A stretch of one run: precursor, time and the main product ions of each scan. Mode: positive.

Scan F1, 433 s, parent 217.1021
BEGIN PEAKS
1) 217.1049;1000
2) 133.9279;212
3) 174.9538;144
4) 151.9344;109
5) 133.0474;70
6) 146.9565;57
7) 167.0689;55
8) 187.8766;55
9) 205.0101;52
10) 183.0098;48
11) 176.9548;44
12) 91.9015;37
END PEAKS

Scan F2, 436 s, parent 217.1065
BEGIN PEAKS
1) 217.1025;1000
2) 133.9249;189
3) 151.9363;158
4) 151.9284;115
5) 135.9237;91
6) 210.9747;91
7) 133.9728;74
8) 174.9541;74
9) 126.9861;67
10) 193.9853;67
11) 152.9362;61
12) 198.1084;57
13) 153.9362;54
14) 174.1226;54
15) 194.9203;54
END PEAKS

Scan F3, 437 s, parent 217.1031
BEGIN PEAKS
1) 217.1056;1000
2) 133.9260;181
3) 151.9388;178
4) 174.9528;169
5) 208.8440;78
6) 132.9288;72
7) 98.9613;69
8) 212.9733;67
9) 126.9738;56
10) 152.9904;56
11) 175.9638;56
12) 196.9679;56
13) 102.9456;47
14) 169.9476;47
15) 189.0869;44
END PEAKS

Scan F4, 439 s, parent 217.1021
BEGIN PEAKS
1) 217.1040;1000
2) 151.9387;200
3) 174.9559;181
4) 133.9327;155
5) 113.9607;52
6) 173.9284;50
7) 193.9665;49
8) 213.0964;47
9) 133.0763;43
10) 173.9870;43
11) 136.9535;41
12) 197.9206;41
13) 215.1279;37
14) 134.9554;34
15) 176.1021;30
END PEAKS

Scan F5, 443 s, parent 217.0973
BEGIN PEAKS
1) 133.9252;1000
2) 151.9368;622
3) 174.9551;537
4) 190.9640;329
5) 143.0827;317
6) 113.9627;305
7) 199.0763;268
8) 171.9965;207
END PEAKS

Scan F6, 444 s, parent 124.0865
BEGIN PEAKS
1) 124.0850;1000
2) 99.9487;430
3) 113.9638;346
4) 114.9646;334
5) 115.9420;195
6) 100.9472;192
7) 83.0568;145
8) 115.9615;134
9) 97.9325;96
10) 90.9457;78
11) 89.9388;70
12) 116.9736;70
13) 99.9335;67
14) 117.9421;47
END PEAKS

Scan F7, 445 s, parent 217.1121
BEGIN PEAKS
1) 133.9286;1000
2) 151.9319;647
3) 132.9567;277
4) 174.9573;227
5) 173.0251;210
6) 194.9790;210
7) 186.0233;202
8) 193.9654;185
9) 176.9510;168
10) 120.9664;151
11) 135.9172;143
12) 160.9869;143
13) 113.9622;134
END PEAKS

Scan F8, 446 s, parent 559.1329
BEGIN PEAKS
1) 559.1320;1000
2) 373.0996;78
3) 299.0611;63
4) 209.0230;49
5) 355.0726;47
6) 356.0686;45
7) 493.1170;45
8) 223.0603;44
9) 513.5454;44
10) 525.1155;41
11) 371.0858;40
12) 534.1224;40
13) 228.0472;38
14) 534.0774;38
15) 433.0789;37
16) 459.3274;37
17) 309.2751;36
18) 440.9932;36
19) 109.1001;34
20) 302.9851;34
21) 316.1611;34
22) 330.7574;34
END PEAKS

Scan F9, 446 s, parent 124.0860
BEGIN PEAKS
1) 124.0853;1000
2) 113.9640;318
3) 115.9417;196
4) 90.9465;125
5) 112.0176;116
6) 99.9431;104
7) 121.0292;98
8) 100.9432;86
9) 117.9543;83
10) 109.9416;77
11) 91.9473;65
12) 101.9462;59
13) 107.9528;56
END PEAKS

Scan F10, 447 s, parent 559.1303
BEGIN PEAKS
1) 559.1348;1000
2) 223.0649;88
3) 373.0989;64
4) 371.1117;53
5) 224.0679;51
6) 374.1050;51
7) 331.3139;43
8) 225.0577;42
9) 556.2390;42
10) 225.0456;38
11) 372.1011;37
12) 211.0138;36
13) 299.0686;36
14) 320.8262;35
15) 502.8297;35
16) 279.9821;33
17) 99.0427;31
18) 125.9903;30
19) 315.1129;30
20) 223.8714;29
21) 268.9993;29
22) 397.1359;29
END PEAKS

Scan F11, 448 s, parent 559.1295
BEGIN PEAKS
1) 559.1312;1000
2) 373.1051;143
3) 246.8672;113
4) 297.0846;107
5) 450.2458;100
6) 479.3941;100
7) 493.9094;100
8) 430.0638;90
9) 448.0802;90
10) 539.3763;90
11) 296.8049;87
12) 377.3536;83
13) 217.1546;80
14) 225.0203;80
15) 91.0552;77
16) 349.1468;77
17) 421.8690;77
18) 514.7337;77
19) 115.9571;73
20) 282.8048;73
21) 283.0578;73
22) 391.0841;73
END PEAKS

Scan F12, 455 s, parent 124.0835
BEGIN PEAKS
1) 124.0864;1000
2) 99.9475;355
3) 113.9636;321
4) 109.9426;142
5) 90.9500;121
6) 98.9386;121
7) 74.9345;75
8) 84.0426;61
9) 89.9417;58
10) 115.9609;52
END PEAKS

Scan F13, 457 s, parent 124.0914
BEGIN PEAKS
1) 99.9465;1000
2) 113.9612;588
3) 115.9399;263
4) 100.9429;246
5) 114.9647;246
6) 121.0199;211
7) 112.0147;183
8) 107.9455;171
9) 108.0552;171
10) 81.0563;160
11) 83.0560;131
12) 89.9382;126
13) 110.9423;114
14) 121.9665;103
END PEAKS

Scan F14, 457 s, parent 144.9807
BEGIN PEAKS
1) 121.9640;1000
2) 131.9610;751
3) 144.9808;537
4) 123.9625;165
5) 77.9101;78
6) 84.0438;74
END PEAKS

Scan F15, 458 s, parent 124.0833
BEGIN PEAKS
1) 124.0870;1000
2) 113.9626;364
3) 99.9470;224
4) 90.9484;108
5) 115.9395;103
6) 115.9615;85
7) 109.9427;81
8) 88.9535;48
9) 101.9473;43
10) 117.9356;42
11) 117.9597;42
12) 107.0569;33
13) 118.9611;33
14) 108.9595;32
15) 81.9367;30
END PEAKS

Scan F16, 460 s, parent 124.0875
BEGIN PEAKS
1) 124.0862;1000
2) 100.9420;169
3) 113.9629;102
4) 99.9516;96
5) 107.9501;96
6) 90.9462;69
7) 114.9636;56
8) 89.9378;45
9) 84.9610;37
10) 97.0738;37
11) 107.0582;33
12) 99.9324;32
END PEAKS

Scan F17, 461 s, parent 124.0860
BEGIN PEAKS
1) 124.0857;1000
2) 113.9627;218
3) 99.9482;208
4) 115.9480;92
5) 90.9445;72
6) 114.9641;68
7) 108.9564;41
8) 116.9143;33
9) 116.9688;32
10) 100.9414;30
11) 109.9429;26
12) 97.9305;22
END PEAKS

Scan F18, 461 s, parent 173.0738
BEGIN PEAKS
1) 149.9411;1000
2) 131.9264;923
3) 151.9355;474
4) 133.9274;310
5) 90.9057;145
6) 167.9413;116
7) 132.9336;113
8) 133.9101;87
9) 90.8829;68
10) 169.9549;68
11) 150.9470;65
END PEAKS

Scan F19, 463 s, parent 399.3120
BEGIN PEAKS
1) 115.9585;1000
2) 366.9991;489
3) 377.0033;345
4) 356.9953;310
5) 399.3090;310
6) 133.9695;264
7) 377.9991;198
8) 113.9629;147
9) 117.9611;138
10) 367.9931;132
11) 331.9562;124
12) 387.0088;121
13) 311.9487;115
14) 339.1774;115
15) 368.9945;103
16) 365.9961;101
17) 295.9778;98
18) 375.9548;98
19) 336.0041;95
20) 340.9893;95
21) 376.0104;95
22) 395.9572;92
END PEAKS

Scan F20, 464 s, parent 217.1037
BEGIN PEAKS
1) 217.1057;1000
2) 133.9276;222
3) 153.9376;69
4) 192.9688;68
5) 176.9663;51
6) 205.8130;51
7) 151.9363;43
8) 149.0602;42
9) 193.9510;42
10) 175.9713;39
11) 107.0841;37
12) 205.2057;37
13) 205.7815;34
14) 132.9564;26
END PEAKS

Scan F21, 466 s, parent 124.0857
BEGIN PEAKS
1) 124.0863;1000
2) 113.9625;183
3) 99.9457;104
4) 100.9437;95
5) 114.9632;72
6) 115.9415;64
7) 101.9502;42
8) 84.0646;41
9) 122.0178;34
END PEAKS

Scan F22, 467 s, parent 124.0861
BEGIN PEAKS
1) 124.0857;1000
2) 113.9638;210
3) 90.9457;59
4) 115.9423;59
5) 109.9447;47
6) 99.9492;45
7) 115.9648;33
8) 110.9611;30
9) 84.0446;29
10) 116.9441;29
11) 99.9993;26
12) 89.9376;25
13) 100.9465;25
14) 99.9111;22
15) 108.9474;21
16) 114.9592;21
END PEAKS

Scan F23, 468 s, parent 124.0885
BEGIN PEAKS
1) 124.0855;1000
2) 113.9629;256
3) 99.9482;223
4) 90.9478;59
5) 115.9442;56
6) 90.9345;40
7) 103.0108;40
8) 83.0621;35
9) 109.9441;33
10) 107.0304;31
11) 109.9645;31
12) 118.9537;30
13) 100.9503;23
14) 112.0122;22
END PEAKS

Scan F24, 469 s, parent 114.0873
BEGIN PEAKS
1) 90.9468;1000
2) 100.9420;460
3) 114.0892;94
4) 89.9987;57
5) 91.9492;40
6) 108.9590;34
7) 103.9497;32
END PEAKS

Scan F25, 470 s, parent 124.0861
BEGIN PEAKS
1) 124.0869;1000
2) 90.9460;154
3) 115.9466;109
4) 113.9638;71
5) 89.9395;63
6) 83.0581;61
7) 99.9497;51
8) 85.0170;46
9) 101.9400;38
10) 113.8680;38
11) 112.9494;36
END PEAKS

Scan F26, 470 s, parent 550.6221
BEGIN PEAKS
1) 550.6256;1000
2) 298.3542;66
3) 283.1324;53
4) 299.3682;51
5) 358.9351;50
6) 382.8767;42
7) 159.1091;38
8) 309.1149;38
9) 548.6129;38
10) 191.1432;36
11) 504.9507;36
12) 189.0359;35
13) 115.9618;33
14) 282.9336;33
15) 379.2066;33
16) 548.3406;33
17) 327.0019;32
18) 417.4652;32
19) 455.3774;32
20) 446.9693;29
21) 527.9952;29
22) 458.9819;27
END PEAKS

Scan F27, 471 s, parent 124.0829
BEGIN PEAKS
1) 124.0861;1000
2) 113.9656;154
3) 99.9475;140
4) 114.9621;84
5) 83.0462;78
6) 112.0084;74
7) 100.9445;68
8) 115.9621;60
9) 117.9594;47
10) 90.9457;45
11) 116.9663;43
12) 105.9485;41
END PEAKS

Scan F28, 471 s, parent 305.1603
BEGIN PEAKS
1) 305.1583;1000
2) 272.8590;109
3) 83.0907;103
4) 164.9746;91
5) 270.0621;88
6) 184.9622;85
7) 279.9083;85
8) 198.8391;82
9) 129.9318;73
10) 192.9834;70
11) 176.9570;67
12) 194.9424;67
13) 303.1447;52
14) 179.8785;48
END PEAKS

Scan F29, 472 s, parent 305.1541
BEGIN PEAKS
1) 305.1562;1000
2) 233.8804;95
3) 176.0462;91
4) 203.8409;91
5) 260.9698;79
6) 95.0818;76
7) 113.0539;76
8) 228.1057;76
9) 255.9928;76
10) 97.0617;69
11) 275.1422;69
12) 254.8863;63
13) 253.0173;60
14) 111.9708;54
15) 248.8797;50
END PEAKS

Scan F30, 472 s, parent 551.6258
BEGIN PEAKS
1) 298.3484;1000
2) 548.5972;966
3) 296.3384;559
4) 397.2360;542
5) 549.2926;542
6) 278.1158;525
7) 548.4665;492
8) 548.8108;492
9) 467.2606;475
10) 525.2827;475
11) 469.9782;458
12) 544.5768;441
13) 251.8774;424
14) 311.1295;424
15) 192.9807;407
16) 216.9350;407
17) 300.3613;407
18) 549.2532;407
19) 284.9820;390
20) 485.1610;390
21) 115.9577;373
22) 253.0753;373
END PEAKS

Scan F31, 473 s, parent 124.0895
BEGIN PEAKS
1) 124.0865;1000
2) 113.9628;116
3) 115.9395;67
4) 99.9498;50
5) 112.0281;28
6) 90.9262;27
7) 97.9503;27
8) 90.9427;25
9) 116.9400;23
10) 107.9513;22
11) 108.9223;22
12) 117.9552;16
END PEAKS

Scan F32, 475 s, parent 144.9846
BEGIN PEAKS
1) 121.9660;1000
2) 131.9614;244
3) 103.9483;55
4) 122.9713;47
5) 116.9609;42
6) 138.9507;38
END PEAKS

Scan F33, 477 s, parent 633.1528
BEGIN PEAKS
1) 633.1505;1000
2) 223.0650;133
3) 631.3565;123
4) 373.0985;78
5) 564.3024;74
6) 133.9388;70
7) 240.0943;70
8) 209.0746;64
9) 355.0597;64
10) 364.9635;61
11) 630.2014;59
12) 631.2449;59
13) 281.0907;57
14) 305.0698;53
15) 447.1138;53
16) 209.0279;51
17) 251.0673;51
18) 408.9052;51
19) 174.1339;49
20) 553.5039;49
21) 486.6943;47
22) 615.2017;47
END PEAKS

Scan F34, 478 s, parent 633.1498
BEGIN PEAKS
1) 633.1500;1000
2) 372.0996;156
3) 373.0927;103
4) 357.0652;94
5) 374.0986;87
6) 371.1008;56
7) 344.7876;41
8) 631.2345;38
9) 355.0715;35
10) 361.1553;35
11) 269.0079;33
12) 631.4600;33
13) 285.0171;31
14) 626.2547;29
15) 223.0661;28
16) 446.1346;28
17) 361.0313;27
18) 297.0912;26
19) 356.0741;24
20) 225.0591;23
21) 268.0059;22
22) 407.0768;22
END PEAKS

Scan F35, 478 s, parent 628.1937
BEGIN PEAKS
1) 371.1003;1000
2) 223.0632;469
3) 225.0429;399
4) 355.0735;397
5) 285.0087;328
6) 356.0713;257
7) 281.0522;223
8) 266.9983;219
9) 299.0651;205
10) 625.0336;201
11) 445.1207;196
12) 297.0801;191
13) 372.0984;182
14) 359.0285;175
15) 300.0641;159
16) 357.0693;96
17) 209.0106;82
18) 226.0425;82
19) 357.0442;82
20) 224.0609;80
21) 313.2720;77
22) 285.9972;75
END PEAKS

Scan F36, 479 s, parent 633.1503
BEGIN PEAKS
1) 633.1509;1000
2) 373.0959;103
3) 371.1041;88
4) 357.0668;57
5) 372.0958;56
6) 225.0590;51
7) 300.0670;49
8) 299.0635;47
9) 297.0830;44
10) 447.1145;36
11) 431.0851;31
12) 448.1124;30
13) 223.0611;29
14) 356.0722;29
15) 358.0580;28
16) 375.0898;28
17) 301.0545;26
18) 612.4899;25
19) 285.0265;23
20) 446.1109;23
21) 349.1208;23
22) 135.0053;22
END PEAKS

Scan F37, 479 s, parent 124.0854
BEGIN PEAKS
1) 124.0859;1000
2) 113.9646;184
3) 99.9452;143
4) 90.9465;72
5) 108.9565;30
6) 115.9262;25
7) 115.9430;22
8) 117.9458;21
9) 115.9656;19
END PEAKS

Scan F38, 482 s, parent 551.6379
BEGIN PEAKS
1) 551.6332;1000
2) 503.9256;95
3) 189.1090;92
4) 302.1019;92
5) 310.7871;92
6) 298.3410;90
7) 530.6725;84
8) 362.1711;76
9) 132.9836;73
10) 294.8517;73
11) 326.1006;70
12) 530.2656;70
13) 296.3289;67
14) 362.1053;67
15) 406.1504;67
16) 440.1990;67
17) 177.1087;64
18) 448.3101;59
19) 489.0862;59
20) 544.3065;59
21) 169.0007;56
22) 278.9949;56
END PEAKS

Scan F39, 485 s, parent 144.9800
BEGIN PEAKS
1) 121.9644;1000
2) 144.9810;337
3) 131.9598;276
4) 103.9550;51
5) 123.9669;49
6) 122.9638;42
7) 118.9532;16
END PEAKS

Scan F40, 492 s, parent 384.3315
BEGIN PEAKS
1) 384.3300;1000
2) 162.0802;68
3) 338.3294;61
4) 364.6540;59
5) 366.0778;57
6) 123.0408;52
7) 382.3289;48
8) 225.0661;45
9) 338.8494;45
10) 225.1096;39
11) 343.0172;39
END PEAKS

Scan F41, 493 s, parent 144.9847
BEGIN PEAKS
1) 121.9658;1000
2) 131.9595;198
3) 144.9814;192
4) 123.9670;64
5) 103.9555;29
6) 116.9702;29
7) 133.9582;20
8) 117.0699;19
9) 118.0629;19
END PEAKS

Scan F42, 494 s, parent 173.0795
BEGIN PEAKS
1) 173.0789;1000
2) 131.9292;783
3) 149.9471;103
END PEAKS

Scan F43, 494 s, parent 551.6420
BEGIN PEAKS
1) 298.3453;1000
2) 548.6092;773
3) 509.0226;453
4) 527.4927;413
5) 272.9794;333
6) 549.3352;333
7) 256.8141;320
8) 89.0601;307
9) 155.0225;307
10) 236.8530;307
11) 299.3486;293
12) 128.9548;280
13) 168.1119;280
14) 256.8674;280
15) 269.2953;280
16) 311.1095;280
17) 451.2675;280
18) 349.1624;267
19) 259.1677;253
20) 304.9462;253
21) 548.7266;253
22) 550.0450;253
END PEAKS

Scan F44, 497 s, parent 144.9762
BEGIN PEAKS
1) 121.9653;1000
2) 131.9604;454
3) 123.9658;58
4) 133.9554;27
5) 128.9496;21
END PEAKS

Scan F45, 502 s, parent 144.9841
BEGIN PEAKS
1) 121.9651;1000
2) 144.9810;620
3) 131.9610;399
4) 103.9516;60
5) 123.9617;19
6) 133.9517;19
END PEAKS

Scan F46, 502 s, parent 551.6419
BEGIN PEAKS
1) 551.6350;1000
2) 298.3507;279
3) 296.3314;73
4) 548.6121;59
5) 299.3511;58
6) 280.2677;48
7) 309.9586;35
8) 80.9462;33
9) 124.0374;32
10) 173.0812;32
11) 382.1629;32
12) 547.5032;31
13) 201.1670;30
14) 540.3691;30
15) 549.1855;30
16) 328.9573;28
17) 494.0127;27
18) 546.7868;27
19) 549.6157;26
20) 133.0845;24
21) 191.0446;24
22) 272.1901;24
END PEAKS

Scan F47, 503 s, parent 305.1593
BEGIN PEAKS
1) 305.1567;1000
2) 200.8692;61
3) 218.8721;43
4) 80.9468;35
5) 279.1272;34
6) 243.1047;31
7) 248.1666;29
8) 197.0799;25
END PEAKS

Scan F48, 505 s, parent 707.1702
BEGIN PEAKS
1) 707.1678;1000
2) 371.1002;161
3) 355.0739;109
4) 704.6362;95
5) 447.1224;94
6) 299.0600;88
7) 446.1288;74
8) 705.6161;71
9) 287.0013;65
10) 223.0611;59
11) 224.0662;58
12) 445.1266;56
13) 267.9957;55
14) 115.0824;53
15) 83.0863;52
16) 393.0503;52
17) 705.5046;50
18) 127.0592;48
19) 357.0716;48
20) 608.7361;47
21) 285.2898;45
22) 353.1663;45
END PEAKS

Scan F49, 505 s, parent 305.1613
BEGIN PEAKS
1) 163.0279;1000
2) 303.1369;844
3) 288.2316;812
4) 133.9269;719
5) 203.8576;719
6) 122.0118;656
7) 232.1377;656
8) 269.8743;656
9) 82.9430;625
10) 245.0715;625
11) 289.1760;625
12) 143.1043;594
13) 135.0000;500
END PEAKS

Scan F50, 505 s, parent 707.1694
BEGIN PEAKS
1) 707.1700;1000
2) 373.1000;112
3) 445.1213;78
4) 447.1094;77
5) 371.1008;59
6) 301.0649;54
7) 356.0701;51
8) 372.1011;49
9) 357.0701;47
10) 446.1316;45
11) 282.0509;43
12) 299.0746;40
13) 297.0817;37
14) 449.1142;36
15) 375.0981;32
16) 223.0611;30
17) 704.6204;30
18) 361.0266;29
19) 705.6137;29
20) 207.0300;28
21) 300.0660;28
22) 343.0093;27
END PEAKS

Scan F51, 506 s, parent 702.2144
BEGIN PEAKS
1) 371.1071;1000
2) 445.1152;749
3) 355.0710;729
4) 281.0520;708
5) 372.1000;679
6) 223.0651;527
7) 429.0866;407
8) 299.0574;403
9) 356.0755;395
10) 373.0933;387
11) 297.0744;354
12) 300.0649;333
13) 285.0041;329
14) 447.1192;329
15) 225.0390;309
16) 266.9999;268
17) 431.0879;259
18) 361.0270;235
19) 359.0267;222
20) 301.0595;206
21) 267.9970;181
22) 446.1063;181
END PEAKS

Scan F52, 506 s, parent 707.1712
BEGIN PEAKS
1) 707.1707;1000
2) 372.1068;180
3) 371.0990;150
4) 447.1176;129
5) 357.0664;117
6) 287.9503;108
7) 704.6124;106
8) 431.0680;93
9) 281.0518;89
10) 373.0962;87
11) 705.6157;87
12) 572.9161;83
13) 446.1198;76
14) 355.0738;72
15) 183.2164;70
16) 97.0793;68
17) 311.1112;66
18) 225.0604;59
19) 299.0800;57
20) 81.0635;55
21) 297.0814;55
22) 503.1038;55
END PEAKS

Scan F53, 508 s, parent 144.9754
BEGIN PEAKS
1) 121.9650;1000
2) 131.9608;404
3) 103.9568;30
4) 123.9619;29
5) 123.9787;28
6) 132.9659;22
7) 122.9717;18
END PEAKS

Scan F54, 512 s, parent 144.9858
BEGIN PEAKS
1) 121.9663;1000
2) 131.9628;364
3) 123.9623;98
4) 132.9602;54
5) 103.9560;19
END PEAKS

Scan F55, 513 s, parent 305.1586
BEGIN PEAKS
1) 305.1575;1000
2) 80.9467;43
3) 131.9728;29
4) 303.1533;27
5) 167.0644;26
6) 247.0609;21
END PEAKS

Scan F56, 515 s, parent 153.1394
BEGIN PEAKS
1) 153.1373;1000
2) 126.0628;108
3) 125.0731;88
4) 107.0846;75
5) 131.9731;69
6) 124.0869;52
END PEAKS

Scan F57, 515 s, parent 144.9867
BEGIN PEAKS
1) 121.9649;1000
2) 131.9609;399
3) 123.9642;95
4) 121.9976;16
5) 122.9643;10
END PEAKS

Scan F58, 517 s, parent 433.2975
BEGIN PEAKS
1) 433.2986;1000
2) 228.9966;229
3) 198.9923;117
4) 179.0004;95
5) 195.0039;93
6) 164.9844;89
7) 267.0831;85
8) 98.9825;76
9) 193.1404;74
10) 196.9925;70
11) 283.0868;70
12) 115.0340;68
13) 212.9981;68
14) 106.9407;64
15) 265.0724;62
16) 431.2523;60
17) 181.0234;56
18) 258.0559;56
19) 95.0908;54
20) 180.0066;54
21) 195.9986;54
22) 281.1019;52
END PEAKS

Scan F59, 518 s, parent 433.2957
BEGIN PEAKS
1) 433.3012;1000
2) 98.9847;276
3) 194.9963;195
4) 197.0079;172
5) 179.0007;162
6) 180.9779;149
7) 431.3037;136
8) 212.9993;130
9) 196.9700;127
10) 267.0906;123
11) 165.9872;110
12) 296.9796;104
13) 162.9567;97
14) 257.0010;94
15) 164.9873;91
16) 199.0044;91
17) 198.0072;84
18) 317.0158;84
19) 149.0906;81
20) 200.9789;81
21) 212.9682;81
22) 268.1605;81
END PEAKS

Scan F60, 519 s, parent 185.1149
BEGIN PEAKS
1) 185.1158;1000
2) 114.9567;211
3) 143.9580;182
4) 179.9930;151
5) 156.9370;94
6) 75.0628;88
7) 85.0670;85
8) 123.1261;85
9) 115.9597;79
10) 116.9522;76
11) 158.0657;76
12) 158.9609;76
13) 95.0485;53
14) 179.9693;53
15) 171.0783;50
END PEAKS

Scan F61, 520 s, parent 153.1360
BEGIN PEAKS
1) 153.1380;1000
2) 124.0734;69
3) 113.0712;61
4) 142.9646;61
5) 109.9375;53
6) 125.9398;45
END PEAKS

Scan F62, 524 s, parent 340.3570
BEGIN PEAKS
1) 340.3591;1000
2) 338.3427;292
3) 303.3029;79
4) 111.1170;55
5) 140.8981;46
6) 240.2281;46
7) 83.0462;45
8) 211.2019;44
9) 196.0712;40
10) 95.0836;38
11) 307.1840;38
12) 135.1220;37
13) 180.9847;35
14) 275.8801;35
15) 338.2839;35
16) 81.0681;34
17) 214.2183;34
18) 320.9127;30
19) 227.2193;26
20) 305.1290;23
21) 185.0727;22
22) 267.1333;22
END PEAKS

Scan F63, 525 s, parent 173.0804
BEGIN PEAKS
1) 173.0773;1000
2) 131.9287;105
3) 132.1052;73
4) 149.9423;59
5) 114.0918;53
6) 167.9578;36
7) 90.9011;34
END PEAKS

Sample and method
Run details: blank or medium control
